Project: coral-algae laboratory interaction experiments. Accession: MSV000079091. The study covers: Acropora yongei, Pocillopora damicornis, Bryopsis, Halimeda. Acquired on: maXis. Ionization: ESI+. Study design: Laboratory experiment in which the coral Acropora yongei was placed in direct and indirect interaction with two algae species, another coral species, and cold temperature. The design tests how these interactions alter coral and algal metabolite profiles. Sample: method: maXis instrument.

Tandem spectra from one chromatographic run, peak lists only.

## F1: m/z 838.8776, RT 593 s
|| mass/charge || Relative ||
|| 109.0961 || 32 ||
|| 158.9703 || 30 ||
|| 185.0760 || 34 ||
|| 226.9460 || 44 ||
|| 294.9308 || 31 ||
|| 334.1620 || 31 ||
|| 362.9294 || 60 ||
|| 364.9241 || 30 ||
|| 430.9116 || 100 ||
|| 466.5203 || 49 ||
|| 467.5330 || 34 ||
|| 581.7812 || 34 ||
|| 599.7958 || 33 ||
|| 659.7349 || 31 ||
|| 769.6155 || 31 ||
|| 773.4844 || 32 ||
|| 773.5222 || 31 ||
|| 775.4952 || 32 ||

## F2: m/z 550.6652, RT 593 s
|| mass/charge || Relative ||
|| 101.0595 || 68 ||
|| 140.9568 || 76 ||
|| 197.9657 || 97 ||
|| 241.9292 || 61 ||
|| 262.9078 || 74 ||
|| 276.9377 || 66 ||
|| 295.1376 || 66 ||
|| 302.8518 || 100 ||
|| 321.2350 || 84 ||
|| 331.0113 || 82 ||
|| 344.1426 || 76 ||
|| 388.8589 || 61 ||
|| 390.8562 || 87 ||
|| 413.2669 || 66 ||
|| 497.2689 || 79 ||
|| 518.3414 || 66 ||
|| 548.1155 || 76 ||
|| 548.6123 || 84 ||

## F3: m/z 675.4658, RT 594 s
|| mass/charge || Relative ||
|| 129.9929 || 67 ||
|| 158.9627 || 43 ||
|| 187.1441 || 43 ||
|| 265.9577 || 78 ||
|| 268.0001 || 55 ||
|| 276.2218 || 40 ||
|| 277.1743 || 40 ||
|| 300.9247 || 45 ||
|| 309.2204 || 48 ||
|| 334.2860 || 44 ||
|| 396.3004 || 47 ||
|| 422.8117 || 41 ||
|| 466.5378 || 98 ||
|| 514.5049 || 71 ||
|| 532.4960 || 100 ||
|| 533.5090 || 52 ||
|| 673.4154 || 49 ||
|| 673.4755 || 41 ||

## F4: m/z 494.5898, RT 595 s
|| mass/charge || Relative ||
|| 111.1094 || 51 ||
|| 158.9686 || 100 ||
|| 223.0328 || 39 ||
|| 226.9569 || 64 ||
|| 242.2769 || 40 ||
|| 242.9268 || 36 ||
|| 287.2234 || 41 ||
|| 308.9058 || 36 ||
|| 322.8767 || 40 ||
|| 357.1341 || 52 ||
|| 359.1707 || 41 ||
|| 360.8607 || 41 ||
|| 361.8434 || 41 ||
|| 376.2645 || 39 ||
|| 382.8283 || 44 ||
|| 384.8395 || 41 ||
|| 492.1831 || 41 ||
|| 492.5591 || 76 ||

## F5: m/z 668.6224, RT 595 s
|| mass/charge || Relative ||
|| 148.0129 || 89 ||
|| 158.9661 || 63 ||
|| 226.9527 || 100 ||
|| 295.1824 || 50 ||
|| 297.2222 || 52 ||
|| 298.2062 || 79 ||
|| 332.8807 || 51 ||
|| 341.1657 || 61 ||
|| 347.9153 || 65 ||
|| 415.8905 || 55 ||
|| 466.5385 || 51 ||
|| 488.3312 || 66 ||
|| 540.4680 || 54 ||
|| 540.4967 || 71 ||
|| 611.2394 || 80 ||
|| 619.4459 || 52 ||
|| 665.9958 || 54 ||
|| 666.4577 || 63 ||

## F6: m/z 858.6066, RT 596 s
|| mass/charge || Relative ||
|| 245.0037 || 22 ||
|| 385.1789 || 20 ||
|| 391.3253 || 23 ||
|| 403.3447 || 20 ||
|| 459.1003 || 23 ||
|| 466.5380 || 100 ||
|| 467.5412 || 35 ||
|| 468.5611 || 29 ||
|| 488.8322 || 28 ||
|| 602.5312 || 23 ||
|| 626.7859 || 21 ||
|| 664.7240 || 23 ||
|| 730.5029 || 24 ||
|| 788.5630 || 22 ||
|| 789.5302 || 22 ||
|| 790.5787 || 39 ||
|| 791.5601 || 20 ||
|| 804.4915 || 23 ||

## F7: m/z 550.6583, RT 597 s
|| mass/charge || Relative ||
|| 173.1603 || 65 ||
|| 177.1148 || 56 ||
|| 226.9592 || 57 ||
|| 271.3388 || 64 ||
|| 300.9337 || 49 ||
|| 313.1927 || 51 ||
|| 323.1825 || 61 ||
|| 336.2393 || 60 ||
|| 390.8675 || 55 ||
|| 461.8201 || 49 ||
|| 472.2563 || 57 ||
|| 485.1184 || 55 ||
|| 497.5367 || 62 ||
|| 501.7452 || 70 ||
|| 547.3692 || 66 ||
|| 548.5887 || 100 ||
|| 548.6398 || 56 ||
|| 548.8121 || 57 ||

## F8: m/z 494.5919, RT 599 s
|| mass/charge || Relative ||
|| 112.1189 || 38 ||
|| 156.1392 || 35 ||
|| 158.9603 || 91 ||
|| 208.0995 || 37 ||
|| 224.9143 || 42 ||
|| 242.2821 || 100 ||
|| 242.9212 || 53 ||
|| 243.2891 || 48 ||
|| 270.3171 || 80 ||
|| 305.1201 || 41 ||
|| 311.7682 || 41 ||
|| 358.1324 || 38 ||
|| 400.8578 || 78 ||
|| 408.4684 || 44 ||
|| 429.3126 || 38 ||
|| 458.4493 || 36 ||
|| 474.2311 || 42 ||
|| 492.5300 || 90 ||

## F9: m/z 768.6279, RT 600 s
|| mass/charge || Relative ||
|| 104.0995 || 6 ||
|| 107.9708 || 6 ||
|| 109.0955 || 6 ||
|| 111.9906 || 7 ||
|| 158.9494 || 6 ||
|| 158.9669 || 6 ||
|| 184.0734 || 100 ||
|| 184.1102 || 10 ||
|| 185.0770 || 6 ||
|| 200.8986 || 6 ||
|| 226.9526 || 26 ||
|| 235.1756 || 7 ||
|| 294.9399 || 9 ||
|| 362.9293 || 13 ||
|| 430.9147 || 12 ||
|| 540.2930 || 6 ||
|| 597.7396 || 6 ||
|| 688.4503 || 6 ||

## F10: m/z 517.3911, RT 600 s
|| mass/charge || Relative ||
|| 81.9232 || 49 ||
|| 104.9716 || 61 ||
|| 106.9483 || 66 ||
|| 158.9630 || 53 ||
|| 167.1384 || 45 ||
|| 174.9619 || 45 ||
|| 175.9521 || 45 ||
|| 220.2136 || 55 ||
|| 243.9576 || 64 ||
|| 247.0759 || 48 ||
|| 296.1616 || 56 ||
|| 354.2570 || 53 ||
|| 433.4757 || 60 ||
|| 451.2546 || 52 ||
|| 485.3261 || 46 ||
|| 486.3465 || 46 ||
|| 515.3059 || 54 ||
|| 515.4175 || 100 ||

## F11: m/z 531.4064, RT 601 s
|| mass/charge || Relative ||
|| 169.0928 || 42 ||
|| 197.9819 || 46 ||
|| 213.1120 || 37 ||
|| 226.9492 || 37 ||
|| 233.1258 || 41 ||
|| 240.9462 || 40 ||
|| 312.8727 || 36 ||
|| 401.2457 || 40 ||
|| 426.9573 || 42 ||
|| 465.7337 || 37 ||
|| 469.3620 || 43 ||
|| 473.4238 || 36 ||
|| 474.3413 || 36 ||
|| 503.2875 || 48 ||
|| 522.7172 || 42 ||
|| 529.3107 || 100 ||
|| 529.3839 || 68 ||
|| 529.4435 || 75 ||

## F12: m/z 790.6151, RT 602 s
|| mass/charge || Relative ||
|| 139.1424 || 32 ||
|| 184.0721 || 41 ||
|| 226.9473 || 29 ||
|| 362.9168 || 32 ||
|| 466.5223 || 50 ||
|| 512.8055 || 29 ||
|| 522.6309 || 32 ||
|| 561.4534 || 100 ||
|| 562.4492 || 82 ||
|| 607.5130 || 35 ||
|| 729.4734 || 35 ||
|| 730.4755 || 35 ||
|| 731.4826 || 88 ||
|| 732.4993 || 64 ||
|| 733.4401 || 29 ||
|| 733.5193 || 31 ||
|| 788.5077 || 36 ||
|| 788.5563 || 53 ||

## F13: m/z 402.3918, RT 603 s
|| mass/charge || Relative ||
|| 61.0410 || 15 ||
|| 103.0501 || 11 ||
|| 105.0680 || 11 ||
|| 109.0610 || 17 ||
|| 127.0356 || 16 ||
|| 129.9881 || 10 ||
|| 149.8721 || 11 ||
|| 150.0913 || 100 ||
|| 151.1025 || 15 ||
|| 197.9855 || 14 ||
|| 240.9101 || 12 ||
|| 259.0956 || 16 ||
|| 283.2578 || 14 ||
|| 283.2830 || 12 ||
|| 308.3015 || 12 ||
|| 349.4262 || 13 ||
|| 359.1745 || 9 ||
|| 360.1510 || 12 ||

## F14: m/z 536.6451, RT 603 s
|| mass/charge || Relative ||
|| 128.9610 || 85 ||
|| 129.9905 || 96 ||
|| 156.1455 || 94 ||
|| 158.9629 || 77 ||
|| 174.1015 || 77 ||
|| 197.9743 || 100 ||
|| 200.0076 || 85 ||
|| 226.9551 || 92 ||
|| 271.3235 || 83 ||
|| 325.1133 || 79 ||
|| 333.2000 || 85 ||
|| 404.8234 || 88 ||
|| 411.3216 || 90 ||
|| 469.3379 || 79 ||
|| 470.8294 || 85 ||
|| 533.3649 || 88 ||
|| 534.5682 || 92 ||
|| 534.6457 || 96 ||

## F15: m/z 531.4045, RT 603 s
|| mass/charge || Relative ||
|| 52.0201 || 60 ||
|| 122.1030 || 49 ||
|| 140.1579 || 59 ||
|| 172.1135 || 47 ||
|| 203.0161 || 48 ||
|| 222.9051 || 71 ||
|| 329.2272 || 52 ||
|| 382.8530 || 63 ||
|| 384.8512 || 52 ||
|| 422.8812 || 50 ||
|| 458.2317 || 58 ||
|| 463.4428 || 50 ||
|| 496.8252 || 50 ||
|| 499.3677 || 58 ||
|| 529.1846 || 51 ||
|| 529.3173 || 93 ||
|| 529.4028 || 98 ||
|| 529.4609 || 100 ||

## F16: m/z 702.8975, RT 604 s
|| mass/charge || Relative ||
|| 158.9655 || 22 ||
|| 226.9534 || 100 ||
|| 227.0083 || 12 ||
|| 227.9577 || 14 ||
|| 294.9298 || 12 ||
|| 296.9477 || 12 ||
|| 308.9094 || 12 ||
|| 362.9214 || 23 ||
|| 468.5675 || 12 ||
|| 486.7818 || 14 ||
|| 493.5560 || 15 ||
|| 521.8562 || 13 ||
|| 526.2983 || 13 ||
|| 639.7794 || 12 ||
|| 643.5010 || 13 ||
|| 678.4343 || 12 ||
|| 699.4220 || 14 ||
|| 700.4550 || 15 ||

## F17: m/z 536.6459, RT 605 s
|| mass/charge || Relative ||
|| 126.1253 || 37 ||
|| 129.9848 || 48 ||
|| 158.9590 || 36 ||
|| 197.9884 || 46 ||
|| 226.9593 || 100 ||
|| 256.2712 || 37 ||
|| 264.2778 || 46 ||
|| 265.9544 || 49 ||
|| 270.3170 || 41 ||
|| 271.3303 || 47 ||
|| 282.2817 || 34 ||
|| 322.8732 || 36 ||
|| 352.3722 || 33 ||
|| 400.8532 || 40 ||
|| 410.8340 || 43 ||
|| 447.3302 || 43 ||
|| 452.8556 || 42 ||
|| 534.5494 || 54 ||

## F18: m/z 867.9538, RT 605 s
|| mass/charge || Relative ||
|| 158.9630 || 26 ||
|| 226.9559 || 24 ||
|| 233.1784 || 29 ||
|| 313.9159 || 26 ||
|| 389.3380 || 29 ||
|| 466.5392 || 100 ||
|| 467.5455 || 40 ||
|| 502.3223 || 28 ||
|| 542.7998 || 24 ||
|| 673.2399 || 25 ||
|| 677.9062 || 35 ||
|| 687.7250 || 31 ||
|| 703.2445 || 23 ||
|| 740.8569 || 24 ||
|| 745.7570 || 23 ||
|| 752.1501 || 32 ||
|| 773.9028 || 24 ||
|| 824.6981 || 30 ||

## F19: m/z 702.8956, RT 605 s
|| mass/charge || Relative ||
|| 90.9012 || 15 ||
|| 158.9583 || 14 ||
|| 166.9183 || 14 ||
|| 226.9531 || 100 ||
|| 227.1218 || 13 ||
|| 227.9835 || 13 ||
|| 265.1498 || 16 ||
|| 294.9601 || 16 ||
|| 362.9265 || 51 ||
|| 430.9380 || 13 ||
|| 466.5349 || 18 ||
|| 466.5640 || 12 ||
|| 466.8642 || 13 ||
|| 475.8161 || 13 ||
|| 532.7621 || 14 ||
|| 543.4338 || 13 ||
|| 579.7786 || 14 ||
|| 643.4094 || 13 ||

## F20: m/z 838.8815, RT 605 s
|| mass/charge || Relative ||
|| 90.9751 || 40 ||
|| 226.9554 || 53 ||
|| 239.2003 || 26 ||
|| 277.1707 || 29 ||
|| 319.8611 || 31 ||
|| 359.1779 || 29 ||
|| 362.9283 || 69 ||
|| 430.9066 || 100 ||
|| 453.1893 || 30 ||
|| 466.5241 || 27 ||
|| 466.5472 || 44 ||
|| 498.9008 || 52 ||
|| 584.1094 || 28 ||
|| 625.8052 || 29 ||
|| 719.7057 || 28 ||
|| 763.4727 || 30 ||
|| 773.4923 || 36 ||
|| 836.8875 || 37 ||

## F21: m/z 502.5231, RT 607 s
|| mass/charge || Relative ||
|| 90.9752 || 57 ||
|| 129.9882 || 59 ||
|| 139.1500 || 53 ||
|| 149.1332 || 71 ||
|| 158.9620 || 100 ||
|| 227.9438 || 57 ||
|| 252.8992 || 59 ||
|| 255.1807 || 54 ||
|| 274.1013 || 51 ||
|| 298.9174 || 48 ||
|| 300.8932 || 54 ||
|| 322.8721 || 57 ||
|| 364.9740 || 47 ||
|| 367.2488 || 47 ||
|| 368.8622 || 48 ||
|| 416.2921 || 52 ||
|| 472.3277 || 51 ||
|| 475.6823 || 49 ||

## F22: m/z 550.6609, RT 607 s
|| mass/charge || Relative ||
|| 130.9510 || 37 ||
|| 158.9580 || 39 ||
|| 210.1858 || 42 ||
|| 230.9704 || 40 ||
|| 235.1315 || 46 ||
|| 263.1952 || 39 ||
|| 269.1104 || 34 ||
|| 284.2827 || 35 ||
|| 299.3541 || 36 ||
|| 303.1499 || 39 ||
|| 310.3192 || 41 ||
|| 313.1759 || 100 ||
|| 403.6923 || 57 ||
|| 447.3722 || 37 ||
|| 491.5042 || 40 ||
|| 511.3545 || 47 ||
|| 548.5306 || 36 ||
|| 548.6018 || 61 ||

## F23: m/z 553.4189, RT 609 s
|| mass/charge || Relative ||
|| 164.0691 || 17 ||
|| 216.9242 || 15 ||
|| 226.9520 || 25 ||
|| 227.9734 || 17 ||
|| 265.2145 || 15 ||
|| 270.2796 || 25 ||
|| 275.1519 || 15 ||
|| 284.2957 || 16 ||
|| 313.1779 || 100 ||
|| 314.1836 || 24 ||
|| 315.1777 || 19 ||
|| 322.8677 || 16 ||
|| 351.2491 || 19 ||
|| 498.2703 || 18 ||
|| 509.7903 || 16 ||
|| 549.5639 || 16 ||
|| 550.6279 || 79 ||
|| 551.6246 || 34 ||

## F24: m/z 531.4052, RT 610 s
|| mass/charge || Relative ||
|| 123.1155 || 49 ||
|| 137.0587 || 61 ||
|| 158.9625 || 52 ||
|| 191.1111 || 57 ||
|| 321.1388 || 53 ||
|| 329.2569 || 66 ||
|| 352.3713 || 51 ||
|| 382.3508 || 51 ||
|| 382.8408 || 53 ||
|| 384.9209 || 70 ||
|| 390.3068 || 51 ||
|| 398.3555 || 100 ||
|| 398.3845 || 91 ||
|| 429.3773 || 51 ||
|| 482.3892 || 56 ||
|| 498.3324 || 57 ||
|| 499.4514 || 72 ||
|| 529.4282 || 63 ||

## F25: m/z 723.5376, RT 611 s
|| mass/charge || Relative ||
|| 133.0913 || 54 ||
|| 158.9652 || 91 ||
|| 187.1411 || 64 ||
|| 226.7952 || 61 ||
|| 226.9600 || 70 ||
|| 270.9959 || 57 ||
|| 285.2586 || 62 ||
|| 362.8798 || 57 ||
|| 432.7455 || 73 ||
|| 447.2831 || 74 ||
|| 449.2362 || 57 ||
|| 459.8242 || 57 ||
|| 460.8266 || 58 ||
|| 466.5434 || 77 ||
|| 541.3592 || 100 ||
|| 560.7737 || 54 ||
|| 656.5980 || 55 ||
|| 721.6144 || 55 ||

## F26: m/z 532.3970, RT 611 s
|| mass/charge || Relative ||
|| 123.1221 || 66 ||
|| 140.1476 || 83 ||
|| 150.1252 || 66 ||
|| 158.9676 || 63 ||
|| 226.9519 || 60 ||
|| 240.9159 || 70 ||
|| 270.3286 || 69 ||
|| 322.8655 || 70 ||
|| 332.1443 || 61 ||
|| 352.3448 || 66 ||
|| 412.8425 || 67 ||
|| 463.9474 || 73 ||
|| 486.2372 || 70 ||
|| 499.3448 || 64 ||
|| 529.3965 || 100 ||
|| 529.4739 || 67 ||
|| 530.2990 || 59 ||
|| 530.4519 || 69 ||

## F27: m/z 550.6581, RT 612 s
|| mass/charge || Relative ||
|| 226.9480 || 36 ||
|| 230.9338 || 59 ||
|| 263.1947 || 40 ||
|| 265.9759 || 31 ||
|| 276.9434 || 35 ||
|| 287.2027 || 31 ||
|| 291.1855 || 30 ||
|| 294.9464 || 31 ||
|| 298.9203 || 34 ||
|| 313.1810 || 100 ||
|| 314.1684 || 35 ||
|| 349.2177 || 34 ||
|| 362.9063 || 30 ||
|| 368.8974 || 34 ||
|| 392.8089 || 34 ||
|| 486.2547 || 32 ||
|| 547.4267 || 34 ||
|| 547.6593 || 34 ||

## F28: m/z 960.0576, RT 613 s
|| mass/charge || Relative ||
|| 376.8724 || 35 ||
|| 480.5148 || 100 ||
|| 481.5117 || 55 ||
|| 482.4989 || 31 ||
|| 482.5440 || 37 ||
|| 483.3378 || 43 ||
|| 488.8300 || 39 ||
|| 502.4891 || 38 ||
|| 549.9118 || 37 ||
|| 556.8361 || 32 ||
|| 601.4407 || 35 ||
|| 687.5600 || 49 ||
|| 688.0501 || 32 ||
|| 738.1986 || 31 ||
|| 815.2037 || 45 ||
|| 817.6578 || 36 ||
|| 830.4133 || 39 ||
|| 889.8679 || 39 ||

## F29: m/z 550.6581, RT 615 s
|| mass/charge || Relative ||
|| 126.1338 || 74 ||
|| 140.1434 || 82 ||
|| 162.9401 || 85 ||
|| 169.1576 || 85 ||
|| 182.1323 || 84 ||
|| 222.9015 || 72 ||
|| 226.9514 || 72 ||
|| 230.9292 || 77 ||
|| 256.2644 || 77 ||
|| 280.2835 || 100 ||
|| 280.9963 || 74 ||
|| 298.0063 || 64 ||
|| 313.1723 || 85 ||
|| 381.1810 || 77 ||
|| 390.8431 || 95 ||
|| 413.2621 || 74 ||
|| 461.2912 || 69 ||
|| 482.2683 || 72 ||

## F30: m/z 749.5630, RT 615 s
|| mass/charge || Relative ||
|| 226.9445 || 62 ||
|| 269.1397 || 32 ||
|| 270.9808 || 32 ||
|| 311.1418 || 32 ||
|| 321.9476 || 30 ||
|| 341.2198 || 34 ||
|| 393.2064 || 31 ||
|| 474.8356 || 33 ||
|| 480.8199 || 30 ||
|| 522.8405 || 30 ||
|| 524.7698 || 30 ||
|| 640.7516 || 31 ||
|| 689.7524 || 34 ||
|| 709.3691 || 100 ||
|| 710.3816 || 59 ||
|| 710.5580 || 35 ||
|| 711.3841 || 44 ||
|| 712.3676 || 42 ||

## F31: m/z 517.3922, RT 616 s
|| mass/charge || Relative ||
|| 122.1005 || 97 ||
|| 226.9379 || 77 ||
|| 247.2271 || 77 ||
|| 259.1527 || 74 ||
|| 267.9866 || 98 ||
|| 270.3081 || 76 ||
|| 283.0767 || 84 ||
|| 283.3209 || 68 ||
|| 292.8977 || 84 ||
|| 305.1221 || 65 ||
|| 317.2032 || 69 ||
|| 318.2167 || 74 ||
|| 362.2096 || 100 ||
|| 405.8194 || 68 ||
|| 414.7108 || 66 ||
|| 430.8450 || 66 ||
|| 451.2779 || 77 ||
|| 455.4263 || 77 ||

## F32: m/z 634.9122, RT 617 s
|| mass/charge || Relative ||
|| 158.9609 || 22 ||
|| 158.9783 || 20 ||
|| 160.9716 || 10 ||
|| 169.0412 || 12 ||
|| 226.9496 || 100 ||
|| 319.1035 || 12 ||
|| 344.8578 || 11 ||
|| 362.9148 || 14 ||
|| 370.8760 || 11 ||
|| 412.8297 || 10 ||
|| 434.3842 || 10 ||
|| 469.3149 || 10 ||
|| 476.2835 || 10 ||
|| 487.3593 || 11 ||
|| 501.3184 || 11 ||
|| 502.5006 || 13 ||
|| 592.8231 || 10 ||
|| 631.4280 || 11 ||

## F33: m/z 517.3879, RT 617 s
|| mass/charge || Relative ||
|| 156.9809 || 91 ||
|| 158.9597 || 76 ||
|| 167.0284 || 82 ||
|| 226.9446 || 82 ||
|| 242.9100 || 80 ||
|| 268.3086 || 82 ||
|| 314.8807 || 95 ||
|| 323.1758 || 75 ||
|| 364.8322 || 78 ||
|| 382.8308 || 87 ||
|| 383.9925 || 73 ||
|| 385.1767 || 75 ||
|| 396.9050 || 100 ||
|| 466.3177 || 76 ||
|| 482.2988 || 76 ||
|| 514.4009 || 71 ||
|| 515.3300 || 78 ||
|| 515.3836 || 76 ||

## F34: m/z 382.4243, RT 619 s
|| mass/charge || Relative ||
|| 52.0330 || 8 ||
|| 142.0992 || 21 ||
|| 157.8217 || 17 ||
|| 158.1544 || 100 ||
|| 158.9577 || 36 ||
|| 176.1693 || 23 ||
|| 215.0528 || 36 ||
|| 216.1797 || 36 ||
|| 227.9524 || 28 ||
|| 228.9892 || 25 ||
|| 241.0703 || 28 ||
|| 315.2236 || 21 ||
|| 344.1315 || 22 ||
|| 349.2845 || 25 ||
|| 380.3863 || 36 ||

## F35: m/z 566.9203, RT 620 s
|| mass/charge || Relative ||
|| 158.9637 || 23 ||
|| 158.9950 || 9 ||
|| 160.9674 || 6 ||
|| 218.0348 || 6 ||
|| 226.9514 || 100 ||
|| 227.9581 || 5 ||
|| 240.9477 || 5 ||
|| 256.2813 || 5 ||
|| 268.3055 || 7 ||
|| 277.1848 || 5 ||
|| 281.2833 || 6 ||
|| 282.3154 || 7 ||
|| 290.1832 || 5 ||
|| 310.3101 || 5 ||
|| 313.2722 || 5 ||
|| 314.8859 || 5 ||
|| 390.8588 || 11 ||
|| 510.5400 || 7 ||

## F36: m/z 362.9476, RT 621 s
|| mass/charge || Relative ||
|| 90.9780 || 39 ||
|| 91.0509 || 28 ||
|| 122.9734 || 31 ||
|| 124.0880 || 33 ||
|| 135.1151 || 39 ||
|| 140.1153 || 43 ||
|| 158.9633 || 100 ||
|| 179.1505 || 30 ||
|| 213.1009 || 29 ||
|| 220.9736 || 34 ||
|| 226.9530 || 77 ||
|| 269.3032 || 33 ||
|| 275.2112 || 34 ||
|| 282.8761 || 31 ||
|| 300.8911 || 29 ||
|| 307.2338 || 29 ||
|| 308.2348 || 42 ||
|| 361.2293 || 65 ||

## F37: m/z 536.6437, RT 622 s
|| mass/charge || Relative ||
|| 47.9689 || 41 ||
|| 129.9844 || 100 ||
|| 139.0697 || 35 ||
|| 158.9664 || 81 ||
|| 197.9729 || 50 ||
|| 197.9831 || 38 ||
|| 200.2065 || 33 ||
|| 262.8748 || 39 ||
|| 263.1295 || 37 ||
|| 265.9557 || 34 ||
|| 272.1353 || 38 ||
|| 282.2872 || 35 ||
|| 380.9011 || 37 ||
|| 399.2251 || 36 ||
|| 408.8117 || 35 ||
|| 412.8051 || 38 ||
|| 466.8799 || 45 ||
|| 495.2823 || 33 ||

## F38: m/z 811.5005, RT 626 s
|| mass/charge || Relative ||
|| 134.9855 || 57 ||
|| 150.1250 || 63 ||
|| 184.0743 || 80 ||
|| 216.9255 || 56 ||
|| 226.9498 || 90 ||
|| 265.9708 || 94 ||
|| 362.9248 || 60 ||
|| 442.2805 || 56 ||
|| 466.8377 || 63 ||
|| 469.9243 || 100 ||
|| 540.7991 || 53 ||
|| 609.8036 || 57 ||
|| 624.7454 || 65 ||
|| 632.7117 || 58 ||
|| 637.0097 || 54 ||
|| 656.7451 || 77 ||
|| 658.5754 || 80 ||
|| 667.2520 || 56 ||

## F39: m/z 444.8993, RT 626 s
|| mass/charge || Relative ||
|| 106.9518 || 49 ||
|| 119.0875 || 27 ||
|| 130.9894 || 32 ||
|| 158.9692 || 38 ||
|| 226.9569 || 100 ||
|| 228.1263 || 27 ||
|| 240.9095 || 29 ||
|| 242.9279 || 27 ||
|| 263.9853 || 27 ||
|| 360.8599 || 26 ||
|| 378.3237 || 25 ||
|| 381.8491 || 28 ||
|| 423.8456 || 26 ||
|| 442.3558 || 49 ||
|| 443.1129 || 45 ||
|| 443.2325 || 25 ||
|| 443.2870 || 46 ||
|| 443.3641 || 28 ||

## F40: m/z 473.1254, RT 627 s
|| mass/charge || Relative ||
|| 129.9855 || 68 ||
|| 135.0011 || 70 ||
|| 172.1156 || 77 ||
|| 204.0962 || 73 ||
|| 226.9536 || 63 ||
|| 265.9583 || 62 ||
|| 287.0507 || 68 ||
|| 361.0107 || 80 ||
|| 404.3463 || 65 ||
|| 410.9535 || 83 ||
|| 435.3709 || 63 ||
|| 442.8951 || 95 ||
|| 466.8804 || 67 ||
|| 470.4026 || 63 ||
|| 471.0962 || 82 ||
|| 471.1153 || 100 ||
|| 471.3526 || 83 ||
|| 471.4106 || 63 ||

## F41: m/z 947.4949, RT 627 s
|| mass/charge || Relative ||
|| 226.9446 || 36 ||
|| 289.0719 || 35 ||
|| 381.1693 || 42 ||
|| 466.5319 || 36 ||
|| 469.9070 || 35 ||
|| 530.8124 || 33 ||
|| 558.8112 || 40 ||
|| 566.9005 || 34 ||
|| 589.5698 || 37 ||
|| 762.7462 || 35 ||
|| 766.7349 || 52 ||
|| 768.7072 || 34 ||
|| 785.7368 || 46 ||
|| 811.4661 || 100 ||
|| 812.4337 || 36 ||
|| 879.4462 || 35 ||
|| 883.7537 || 42 ||
|| 945.9601 || 37 ||

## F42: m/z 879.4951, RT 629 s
|| mass/charge || Relative ||
|| 147.0111 || 43 ||
|| 226.9488 || 50 ||
|| 401.9675 || 34 ||
|| 401.9994 || 36 ||
|| 404.9195 || 35 ||
|| 430.8902 || 42 ||
|| 480.5560 || 85 ||
|| 481.5551 || 74 ||
|| 528.8222 || 34 ||
|| 541.5715 || 36 ||
|| 626.7298 || 36 ||
|| 685.5768 || 35 ||
|| 725.7374 || 42 ||
|| 741.7968 || 34 ||
|| 755.2429 || 38 ||
|| 811.4678 || 100 ||
|| 812.4428 || 49 ||
|| 812.5045 || 38 ||

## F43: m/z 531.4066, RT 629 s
|| mass/charge || Relative ||
|| 129.9878 || 65 ||
|| 136.1152 || 62 ||
|| 193.1916 || 65 ||
|| 226.9358 || 62 ||
|| 239.1354 || 68 ||
|| 240.9095 || 62 ||
|| 277.0644 || 60 ||
|| 329.2517 || 68 ||
|| 332.1477 || 75 ||
|| 364.8326 || 60 ||
|| 463.2193 || 63 ||
|| 465.1082 || 62 ||
|| 465.2712 || 70 ||
|| 482.4258 || 65 ||
|| 488.3170 || 65 ||
|| 529.3344 || 65 ||
|| 529.3916 || 72 ||
|| 529.5242 || 100 ||

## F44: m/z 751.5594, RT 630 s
|| mass/charge || Relative ||
|| 226.9549 || 33 ||
|| 226.9995 || 37 ||
|| 245.1324 || 27 ||
|| 304.1965 || 26 ||
|| 331.2726 || 27 ||
|| 349.2024 || 100 ||
|| 351.2016 || 26 ||
|| 361.2592 || 32 ||
|| 371.2207 || 34 ||
|| 403.2789 || 37 ||
|| 413.1911 || 29 ||
|| 516.7958 || 27 ||
|| 687.4453 || 34 ||
|| 709.3675 || 36 ||
|| 709.3856 || 40 ||
|| 710.3901 || 46 ||
|| 711.3557 || 36 ||
|| 711.3943 || 31 ||

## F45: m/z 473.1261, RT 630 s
|| mass/charge || Relative ||
|| 116.0591 || 48 ||
|| 120.0859 || 22 ||
|| 135.0045 || 42 ||
|| 158.9671 || 29 ||
|| 172.1128 || 58 ||
|| 173.1272 || 29 ||
|| 197.9762 || 21 ||
|| 235.1104 || 20 ||
|| 265.9661 || 41 ||
|| 269.0658 || 20 ||
|| 286.0325 || 21 ||
|| 312.8814 || 21 ||
|| 405.3401 || 26 ||
|| 453.2029 || 24 ||
|| 471.1013 || 100 ||
|| 471.3289 || 38 ||
|| 471.3627 || 24 ||
|| 471.4044 || 21 ||

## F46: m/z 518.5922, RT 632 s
|| mass/charge || Relative ||
|| 102.9495 || 53 ||
|| 129.9931 || 67 ||
|| 140.9787 || 49 ||
|| 163.0604 || 53 ||
|| 173.1161 || 49 ||
|| 226.9455 || 49 ||
|| 243.9384 || 100 ||
|| 244.9984 || 50 ||
|| 256.2593 || 49 ||
|| 259.0901 || 47 ||
|| 259.9388 || 62 ||
|| 265.9804 || 53 ||
|| 270.2875 || 63 ||
|| 300.8947 || 60 ||
|| 485.3304 || 58 ||
|| 488.2276 || 55 ||
|| 500.3429 || 50 ||
|| 516.4536 || 55 ||

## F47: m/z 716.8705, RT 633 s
|| mass/charge || Relative ||
|| 158.9704 || 51 ||
|| 172.1292 || 57 ||
|| 184.0671 || 52 ||
|| 205.0836 || 45 ||
|| 221.2016 || 49 ||
|| 235.1405 || 46 ||
|| 243.9456 || 58 ||
|| 300.8970 || 63 ||
|| 362.9181 || 85 ||
|| 375.2162 || 42 ||
|| 398.8710 || 100 ||
|| 420.8435 || 43 ||
|| 430.9250 || 47 ||
|| 466.8473 || 88 ||
|| 468.8636 || 62 ||
|| 534.8335 || 66 ||
|| 535.8386 || 42 ||
|| 558.7823 || 48 ||

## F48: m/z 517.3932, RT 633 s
|| mass/charge || Relative ||
|| 89.9107 || 52 ||
|| 108.9509 || 60 ||
|| 111.0780 || 46 ||
|| 129.9858 || 43 ||
|| 158.9683 || 44 ||
|| 226.9572 || 100 ||
|| 250.0993 || 44 ||
|| 259.1243 || 50 ||
|| 284.2893 || 48 ||
|| 330.8959 || 49 ||
|| 335.8581 || 44 ||
|| 377.3296 || 52 ||
|| 449.2157 || 48 ||
|| 489.2850 || 56 ||
|| 490.2574 || 46 ||
|| 500.3678 || 58 ||
|| 514.8354 || 60 ||
|| 515.3528 || 47 ||

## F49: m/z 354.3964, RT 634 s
|| mass/charge || Relative ||
|| 110.0972 || 34 ||
|| 112.1153 || 30 ||
|| 149.0115 || 27 ||
|| 155.8372 || 29 ||
|| 157.0931 || 46 ||
|| 173.0482 || 38 ||
|| 188.9868 || 42 ||
|| 197.0909 || 41 ||
|| 220.9528 || 33 ||
|| 222.9067 || 100 ||
|| 253.0978 || 31 ||
|| 256.2801 || 43 ||
|| 284.2838 || 37 ||
|| 295.1578 || 34 ||
|| 308.3358 || 46 ||
|| 309.3351 || 34 ||
|| 323.0868 || 29 ||
|| 336.3772 || 50 ||

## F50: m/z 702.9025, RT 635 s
|| mass/charge || Relative ||
|| 90.9884 || 7 ||
|| 119.1463 || 6 ||
|| 158.9674 || 6 ||
|| 159.9695 || 7 ||
|| 226.9517 || 100 ||
|| 226.9968 || 7 ||
|| 227.9569 || 15 ||
|| 265.9598 || 7 ||
|| 294.9430 || 16 ||
|| 342.2238 || 6 ||
|| 362.9289 || 38 ||
|| 363.2777 || 6 ||
|| 430.9142 || 9 ||
|| 432.8781 || 7 ||
|| 480.5636 || 6 ||
|| 653.1437 || 7 ||
|| 699.5472 || 7 ||
|| 699.6536 || 8 ||

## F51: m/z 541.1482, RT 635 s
|| mass/charge || Relative ||
|| 132.9787 || 61 ||
|| 137.0657 || 78 ||
|| 149.0650 || 66 ||
|| 272.9863 || 69 ||
|| 290.2568 || 83 ||
|| 325.9919 || 62 ||
|| 359.0197 || 62 ||
|| 370.8500 || 81 ||
|| 404.3792 || 80 ||
|| 459.2618 || 62 ||
|| 480.3544 || 61 ||
|| 485.4135 || 83 ||
|| 523.6146 || 88 ||
|| 535.8503 || 81 ||
|| 538.5724 || 77 ||
|| 538.6094 || 100 ||
|| 539.2974 || 59 ||
|| 539.5107 || 64 ||

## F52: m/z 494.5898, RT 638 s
|| mass/charge || Relative ||
|| 90.9791 || 20 ||
|| 151.1161 || 23 ||
|| 154.0780 || 23 ||
|| 156.1369 || 26 ||
|| 158.9649 || 23 ||
|| 226.9543 || 34 ||
|| 242.2789 || 19 ||
|| 242.9171 || 23 ||
|| 246.8928 || 19 ||
|| 252.2610 || 19 ||
|| 256.2615 || 44 ||
|| 259.0734 || 19 ||
|| 270.3129 || 22 ||
|| 312.8707 || 21 ||
|| 383.8420 || 19 ||
|| 405.2318 || 19 ||
|| 413.9267 || 21 ||
|| 492.5438 || 100 ||

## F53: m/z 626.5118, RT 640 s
|| mass/charge || Relative ||
|| 158.9681 || 41 ||
|| 172.1053 || 17 ||
|| 181.0447 || 14 ||
|| 216.9179 || 18 ||
|| 226.9527 || 27 ||
|| 263.1203 || 14 ||
|| 270.9760 || 16 ||
|| 311.3071 || 19 ||
|| 372.2598 || 14 ||
|| 380.8553 || 17 ||
|| 385.2745 || 15 ||
|| 396.3154 || 14 ||
|| 558.4814 || 100 ||
|| 558.5655 || 18 ||
|| 559.4819 || 27 ||
|| 590.8599 || 16 ||
|| 624.3812 || 17 ||
|| 624.5070 || 28 ||

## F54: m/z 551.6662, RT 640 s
|| mass/charge || Relative ||
|| 144.9333 || 65 ||
|| 206.0809 || 62 ||
|| 215.0351 || 70 ||
|| 239.0893 || 70 ||
|| 261.0251 || 80 ||
|| 278.9473 || 72 ||
|| 290.2666 || 75 ||
|| 308.9016 || 65 ||
|| 349.2062 || 68 ||
|| 406.9374 || 67 ||
|| 413.1129 || 62 ||
|| 496.3988 || 67 ||
|| 518.8661 || 100 ||
|| 525.0707 || 82 ||
|| 534.7870 || 63 ||
|| 536.2409 || 67 ||
|| 548.4315 || 62 ||
|| 549.5775 || 70 ||

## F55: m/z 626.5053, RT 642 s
|| mass/charge || Relative ||
|| 136.0710 || 30 ||
|| 216.9235 || 32 ||
|| 294.9562 || 27 ||
|| 308.9199 || 27 ||
|| 312.8802 || 40 ||
|| 357.1488 || 27 ||
|| 371.2491 || 42 ||
|| 402.3740 || 30 ||
|| 430.9148 || 27 ||
|| 483.8327 || 28 ||
|| 558.4749 || 56 ||
|| 558.4938 || 37 ||
|| 558.5026 || 100 ||
|| 558.6140 || 34 ||
|| 559.4946 || 58 ||
|| 560.5077 || 41 ||
|| 606.7584 || 29 ||
|| 624.6573 || 38 ||

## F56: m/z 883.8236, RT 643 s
|| mass/charge || Relative ||
|| 158.9650 || 65 ||
|| 226.9476 || 59 ||
|| 320.9602 || 76 ||
|| 362.9134 || 67 ||
|| 406.9566 || 64 ||
|| 410.1117 || 79 ||
|| 473.9089 || 89 ||
|| 483.1114 || 74 ||
|| 503.8859 || 67 ||
|| 607.3020 || 62 ||
|| 635.4097 || 65 ||
|| 667.8732 || 100 ||
|| 732.7703 || 59 ||
|| 743.4760 || 59 ||
|| 774.7302 || 61 ||
|| 788.5594 || 61 ||
|| 792.7131 || 61 ||
|| 879.7920 || 62 ||

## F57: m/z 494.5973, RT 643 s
|| mass/charge || Relative ||
|| 158.9641 || 78 ||
|| 200.1955 || 24 ||
|| 216.9225 || 21 ||
|| 226.9495 || 36 ||
|| 256.2678 || 58 ||
|| 257.2676 || 23 ||
|| 257.2899 || 21 ||
|| 262.9074 || 24 ||
|| 276.9418 || 23 ||
|| 277.1900 || 28 ||
|| 314.8616 || 32 ||
|| 315.1348 || 22 ||
|| 357.1412 || 61 ||
|| 366.6726 || 26 ||
|| 382.8340 || 25 ||
|| 447.6526 || 22 ||
|| 477.4492 || 23 ||
|| 492.5471 || 100 ||

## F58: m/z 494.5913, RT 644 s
|| mass/charge || Relative ||
|| 90.9711 || 49 ||
|| 111.0818 || 40 ||
|| 158.9647 || 100 ||
|| 179.1767 || 50 ||
|| 184.8873 || 41 ||
|| 187.0835 || 35 ||
|| 238.2719 || 35 ||
|| 242.2905 || 39 ||
|| 256.2674 || 35 ||
|| 257.3120 || 42 ||
|| 270.3149 || 40 ||
|| 284.3218 || 42 ||
|| 324.3181 || 35 ||
|| 331.1768 || 42 ||
|| 448.4601 || 36 ||
|| 449.4837 || 35 ||
|| 452.3702 || 65 ||
|| 492.5385 || 83 ||

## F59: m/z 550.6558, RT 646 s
|| mass/charge || Relative ||
|| 140.9662 || 73 ||
|| 141.9831 || 88 ||
|| 163.0647 || 64 ||
|| 197.9657 || 61 ||
|| 226.9519 || 55 ||
|| 255.0850 || 76 ||
|| 269.0847 || 55 ||
|| 270.2862 || 100 ||
|| 298.9101 || 84 ||
|| 398.8409 || 69 ||
|| 435.0067 || 69 ||
|| 480.8075 || 67 ||
|| 485.3652 || 75 ||
|| 498.6920 || 63 ||
|| 503.2754 || 87 ||
|| 548.3295 || 60 ||
|| 548.4227 || 66 ||
|| 548.5903 || 69 ||

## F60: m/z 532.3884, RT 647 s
|| mass/charge || Relative ||
|| 111.1263 || 93 ||
|| 140.1416 || 66 ||
|| 159.9598 || 71 ||
|| 174.9396 || 56 ||
|| 226.9665 || 68 ||
|| 259.1279 || 66 ||
|| 277.0554 || 62 ||
|| 298.9177 || 66 ||
|| 329.2384 || 65 ||
|| 330.2380 || 65 ||
|| 403.4051 || 66 ||
|| 409.1677 || 60 ||
|| 462.7717 || 65 ||
|| 499.3994 || 68 ||
|| 529.4030 || 85 ||
|| 529.4390 || 72 ||
|| 530.3857 || 100 ||
|| 530.4839 || 59 ||

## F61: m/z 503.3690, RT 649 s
|| mass/charge || Relative ||
|| 199.1059 || 55 ||
|| 222.9109 || 49 ||
|| 226.9550 || 75 ||
|| 228.9502 || 59 ||
|| 232.9505 || 53 ||
|| 309.1397 || 82 ||
|| 310.8199 || 60 ||
|| 322.8702 || 66 ||
|| 370.8730 || 49 ||
|| 407.2910 || 55 ||
|| 432.7872 || 67 ||
|| 457.2870 || 63 ||
|| 458.2697 || 51 ||
|| 485.3830 || 56 ||
|| 491.4332 || 56 ||
|| 500.4253 || 51 ||
|| 501.3062 || 56 ||
|| 501.3856 || 100 ||

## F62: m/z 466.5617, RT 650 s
|| mass/charge || Relative ||
|| 111.0799 || 55 ||
|| 125.1333 || 42 ||
|| 128.1380 || 39 ||
|| 129.9882 || 100 ||
|| 153.0503 || 59 ||
|| 162.9453 || 55 ||
|| 226.9599 || 68 ||
|| 232.2832 || 51 ||
|| 236.0648 || 38 ||
|| 243.2854 || 67 ||
|| 294.3319 || 43 ||
|| 399.2419 || 46 ||
|| 401.2863 || 43 ||
|| 422.4676 || 49 ||
|| 426.4243 || 50 ||
|| 445.4935 || 52 ||
|| 464.2890 || 43 ||
|| 464.3370 || 39 ||

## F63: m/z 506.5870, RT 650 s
|| mass/charge || Relative ||
|| 90.9770 || 55 ||
|| 129.9947 || 51 ||
|| 130.0310 || 54 ||
|| 135.1173 || 69 ||
|| 165.1710 || 59 ||
|| 201.1448 || 48 ||
|| 222.9077 || 64 ||
|| 236.9821 || 48 ||
|| 254.8881 || 47 ||
|| 285.3088 || 54 ||
|| 324.8977 || 54 ||
|| 334.8564 || 58 ||
|| 365.9805 || 52 ||
|| 370.1762 || 48 ||
|| 371.1593 || 54 ||
|| 503.3378 || 52 ||
|| 504.3680 || 72 ||
|| 504.3780 || 100 ||

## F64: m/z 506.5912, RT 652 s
|| mass/charge || Relative ||
|| 133.1052 || 78 ||
|| 138.0334 || 84 ||
|| 163.1156 || 73 ||
|| 171.0613 || 76 ||
|| 177.1578 || 67 ||
|| 238.9944 || 93 ||
|| 256.3011 || 67 ||
|| 257.9031 || 100 ||
|| 301.2108 || 76 ||
|| 301.8875 || 82 ||
|| 364.1310 || 78 ||
|| 371.1654 || 89 ||
|| 391.2386 || 87 ||
|| 419.7306 || 69 ||
|| 445.2549 || 69 ||
|| 458.2995 || 73 ||
|| 485.3174 || 84 ||
|| 485.8343 || 71 ||

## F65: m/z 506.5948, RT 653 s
|| mass/charge || Relative ||
|| 129.9880 || 100 ||
|| 158.9628 || 58 ||
|| 174.1487 || 60 ||
|| 235.0856 || 63 ||
|| 242.2789 || 80 ||
|| 301.2004 || 98 ||
|| 302.9939 || 75 ||
|| 312.8668 || 83 ||
|| 335.1916 || 68 ||
|| 366.9133 || 67 ||
|| 370.1269 || 68 ||
|| 371.1603 || 58 ||
|| 371.2063 || 58 ||
|| 435.2890 || 82 ||
|| 488.8759 || 80 ||
|| 503.3606 || 75 ||
|| 504.3289 || 65 ||
|| 504.3647 || 55 ||

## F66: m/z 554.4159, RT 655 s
|| mass/charge || Relative ||
|| 107.9632 || 29 ||
|| 158.9628 || 31 ||
|| 186.8884 || 29 ||
|| 207.2130 || 42 ||
|| 216.9208 || 32 ||
|| 226.9511 || 100 ||
|| 240.0498 || 39 ||
|| 270.9896 || 28 ||
|| 313.1819 || 50 ||
|| 398.8763 || 32 ||
|| 448.8448 || 28 ||
|| 466.8729 || 47 ||
|| 532.5833 || 29 ||
|| 533.5427 || 28 ||
|| 537.4026 || 31 ||
|| 551.6216 || 61 ||
|| 552.3597 || 56 ||
|| 552.6319 || 47 ||

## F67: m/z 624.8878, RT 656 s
|| mass/charge || Relative ||
|| 163.0928 || 31 ||
|| 201.0577 || 25 ||
|| 216.9275 || 40 ||
|| 217.0929 || 23 ||
|| 218.9216 || 24 ||
|| 226.9557 || 100 ||
|| 242.9169 || 22 ||
|| 284.2860 || 22 ||
|| 300.3248 || 24 ||
|| 340.3546 || 27 ||
|| 357.1539 || 24 ||
|| 399.3498 || 31 ||
|| 423.2328 || 24 ||
|| 433.3211 || 24 ||
|| 434.8828 || 26 ||
|| 469.2733 || 27 ||
|| 580.7751 || 27 ||
|| 621.4119 || 25 ||

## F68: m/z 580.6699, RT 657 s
|| mass/charge || Relative ||
|| 123.1088 || 22 ||
|| 147.0811 || 25 ||
|| 226.9501 || 23 ||
|| 242.9244 || 33 ||
|| 254.2810 || 100 ||
|| 282.3153 || 83 ||
|| 282.3534 || 48 ||
|| 283.3174 || 34 ||
|| 288.1130 || 24 ||
|| 301.2975 || 27 ||
|| 308.9107 || 29 ||
|| 314.8720 || 23 ||
|| 330.8893 || 36 ||
|| 381.8765 || 26 ||
|| 408.3063 || 24 ||
|| 492.5386 || 26 ||
|| 494.5536 || 42 ||
|| 517.4182 || 23 ||

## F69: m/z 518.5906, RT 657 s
|| mass/charge || Relative ||
|| 122.9831 || 100 ||
|| 195.1365 || 77 ||
|| 197.0854 || 71 ||
|| 227.9463 || 85 ||
|| 253.1959 || 92 ||
|| 270.3285 || 87 ||
|| 287.0510 || 88 ||
|| 287.2464 || 87 ||
|| 291.1955 || 88 ||
|| 291.9084 || 85 ||
|| 307.2651 || 90 ||
|| 334.8563 || 88 ||
|| 383.1752 || 85 ||
|| 451.2652 || 75 ||
|| 463.4506 || 94 ||
|| 471.8342 || 73 ||
|| 516.3588 || 77 ||
|| 516.7671 || 73 ||

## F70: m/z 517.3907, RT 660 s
|| mass/charge || Relative ||
|| 90.9677 || 46 ||
|| 107.9675 || 69 ||
|| 158.9655 || 100 ||
|| 174.9370 || 56 ||
|| 226.9566 || 54 ||
|| 270.3032 || 78 ||
|| 271.0293 || 57 ||
|| 365.8332 || 52 ||
|| 382.3129 || 47 ||
|| 385.8234 || 48 ||
|| 424.8127 || 47 ||
|| 449.2373 || 44 ||
|| 453.2579 || 61 ||
|| 455.1816 || 49 ||
|| 460.8533 || 49 ||
|| 478.3531 || 47 ||
|| 515.3446 || 46 ||
|| 515.4227 || 59 ||

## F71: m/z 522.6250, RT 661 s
|| mass/charge || Relative ||
|| 130.9649 || 88 ||
|| 144.9722 || 83 ||
|| 230.9224 || 88 ||
|| 251.1289 || 85 ||
|| 270.3075 || 81 ||
|| 272.3173 || 100 ||
|| 280.9175 || 90 ||
|| 313.0960 || 73 ||
|| 324.8665 || 85 ||
|| 339.4132 || 100 ||
|| 356.2609 || 73 ||
|| 451.1443 || 90 ||
|| 453.3690 || 75 ||
|| 502.1937 || 81 ||
|| 514.8453 || 81 ||
|| 518.3746 || 75 ||
|| 519.5681 || 77 ||
|| 520.5830 || 85 ||

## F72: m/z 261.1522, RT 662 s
|| mass/charge || Relative ||
|| 136.0762 || 94 ||
|| 178.9914 || 100 ||
|| 190.9907 || 70 ||
|| 248.1416 || 89 ||

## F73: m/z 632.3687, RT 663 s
|| mass/charge || Relative ||
|| 106.9533 || 7 ||
|| 109.0629 || 7 ||
|| 158.9644 || 29 ||
|| 226.9523 || 100 ||
|| 227.9560 || 14 ||
|| 228.2378 || 8 ||
|| 288.1943 || 7 ||
|| 315.0576 || 12 ||
|| 317.0651 || 11 ||
|| 333.0677 || 11 ||
|| 362.9341 || 11 ||
|| 419.9464 || 8 ||
|| 494.5591 || 9 ||
|| 500.7633 || 7 ||
|| 521.2258 || 39 ||
|| 522.2260 || 10 ||
|| 523.2296 || 18 ||
|| 629.4113 || 7 ||

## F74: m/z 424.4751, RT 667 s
|| mass/charge || Relative ||
|| 130.1376 || 46 ||
|| 143.8321 || 51 ||
|| 156.1701 || 39 ||
|| 161.0450 || 46 ||
|| 188.9022 || 39 ||
|| 200.1957 || 100 ||
|| 201.2013 || 39 ||
|| 222.9041 || 71 ||
|| 228.2364 || 39 ||
|| 242.2478 || 47 ||
|| 242.9104 || 45 ||
|| 262.8981 || 45 ||
|| 284.2823 || 41 ||
|| 312.3378 || 38 ||
|| 327.3284 || 40 ||
|| 342.8382 || 39 ||
|| 354.3710 || 38 ||
|| 383.4089 || 38 ||
